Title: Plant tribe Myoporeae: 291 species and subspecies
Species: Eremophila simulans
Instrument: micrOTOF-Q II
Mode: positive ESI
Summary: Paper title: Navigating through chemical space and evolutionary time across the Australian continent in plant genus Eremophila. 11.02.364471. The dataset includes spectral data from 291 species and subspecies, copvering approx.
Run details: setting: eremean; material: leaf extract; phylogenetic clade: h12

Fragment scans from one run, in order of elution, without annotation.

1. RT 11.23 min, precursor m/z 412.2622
tall [40-100%]	299.199, 317.211
medium [10-40%]	271.207, 281.189, 289.217, 290.219, 300.206, 301.215, 318.214, 377.228
short [0-10%]	95.085, 107.083, 135.116, 137.094, 145.104, 147.077, 151.112, 157.099, 163.114, 185.129, 191.142, 201.128, 201.164, 213.165, 225.163, 241.157, 253.196, 255.205, 259.171, 272.209, 273.220, 283.208, 349.237, 359.226, 378.236, 395.246

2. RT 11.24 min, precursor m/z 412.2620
tall [40-100%]	317.211
medium [10-40%]	271.203, 281.189, 289.216, 299.201, 301.217, 318.215, 377.233
short [0-10%]	105.070, 127.114, 131.084, 133.100, 137.094, 151.111, 157.102, 159.119, 161.132, 173.134, 175.144, 201.131, 203.150, 211.152, 213.163, 241.159, 253.192, 257.195, 259.167, 273.216, 282.193, 290.220, 300.208, 335.223, 349.235, 359.226, 378.244, 395.237

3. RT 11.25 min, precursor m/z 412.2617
tall [40-100%]	317.211
medium [10-40%]	271.209, 289.217, 299.201, 318.215, 377.230
short [0-10%]	105.070, 119.085, 137.095, 145.103, 151.113, 159.118, 175.113, 183.115, 189.128, 191.143, 197.135, 201.129, 213.163, 241.158, 253.194, 257.191, 259.174, 263.178, 272.204, 273.217, 281.192, 290.223, 300.203, 301.216, 319.215, 335.222, 349.240, 359.223, 378.239, 395.245

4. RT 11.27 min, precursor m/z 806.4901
tall [40-100%]	395.242, 412.267
medium [10-40%]	396.252, 413.274
short [0-10%]	317.211, 337.245, 357.221, 377.223, 378.225, 393.196, 395.424, 397.257, 397.297, 414.276, 414.343

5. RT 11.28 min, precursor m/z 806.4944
tall [40-100%]	395.241, 412.267
medium [10-40%]	396.245, 413.276
short [0-10%]	260.182, 269.197, 337.240, 376.231, 377.233, 395.418, 396.359, 397.249, 413.368, 414.287, 754.398

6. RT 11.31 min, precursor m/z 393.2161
tall [40-100%]	213.164, 271.204, 289.214, 299.203, 317.212
medium [10-40%]	105.068, 137.097, 143.086, 145.100, 147.114, 151.112, 157.097, 159.116, 161.130, 173.132, 177.127, 183.119, 185.132, 197.138, 201.124, 201.159, 203.144, 215.140, 227.176, 229.158, 229.188, 231.171, 241.161, 253.192, 259.169, 263.181, 281.190, 287.200, 295.171, 315.201, 318.216

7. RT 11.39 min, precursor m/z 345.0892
tall [40-100%]	312.063, 329.068, 330.071
medium [10-40%]	83.049, 239.185, 269.044, 284.068, 287.057, 295.055, 302.082, 311.055, 313.067, 315.044, 331.070
short [0-10%]	119.048, 121.096, 135.116, 149.157, 159.109, 171.117, 173.134, 183.118, 189.069, 201.090, 229.112, 253.042, 277.077, 282.059, 285.229, 288.058, 296.064, 300.067, 301.210, 312.174, 316.055

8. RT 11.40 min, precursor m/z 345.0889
tall [40-100%]	312.062, 329.065, 330.071
medium [10-40%]	269.040, 284.073, 287.055, 295.059, 311.055, 313.069, 315.055, 331.076
short [0-10%]	83.048, 119.076, 121.031, 137.061, 152.114, 203.100, 255.064, 267.062, 283.058, 285.063, 287.146, 288.059, 296.061, 297.038, 300.055, 301.069, 314.074, 316.047

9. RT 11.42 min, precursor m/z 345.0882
tall [40-100%]	312.063, 329.065, 330.072
medium [10-40%]	284.066, 287.056, 295.061, 311.054, 313.065, 315.048, 331.078
short [0-10%]	83.049, 121.027, 255.058, 266.056, 269.045, 283.055, 285.068, 288.058, 296.066, 300.064, 301.069, 314.065, 316.057

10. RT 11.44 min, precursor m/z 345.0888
tall [40-100%]	312.062, 329.065, 330.072
medium [10-40%]	269.045, 284.068, 287.055, 295.060, 311.055, 313.066, 315.051, 331.076
short [0-10%]	283.059, 285.072, 288.058, 296.065, 297.045, 300.062, 301.067, 314.070, 316.054

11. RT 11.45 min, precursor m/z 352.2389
tall [40-100%]	287.200
medium [10-40%]	93.069, 121.062, 121.099, 131.088, 133.100, 147.120, 149.132, 151.111, 159.117, 163.151, 173.130, 177.128, 197.130, 253.194, 259.171, 269.194, 288.200, 289.219, 299.202, 300.199, 304.204, 305.204, 317.211
short [0-10%]	97.063, 107.088, 119.082, 134.106, 145.109, 195.112, 213.161, 215.175, 241.195, 271.196, 281.191, 318.217

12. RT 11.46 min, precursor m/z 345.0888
tall [40-100%]	312.062, 329.065, 330.072
medium [10-40%]	269.045, 284.068, 287.055, 295.060, 311.054, 313.065, 315.050, 331.076
short [0-10%]	121.028, 270.047, 283.061, 285.072, 288.056, 296.063, 297.042, 300.061, 301.071, 314.067, 316.053
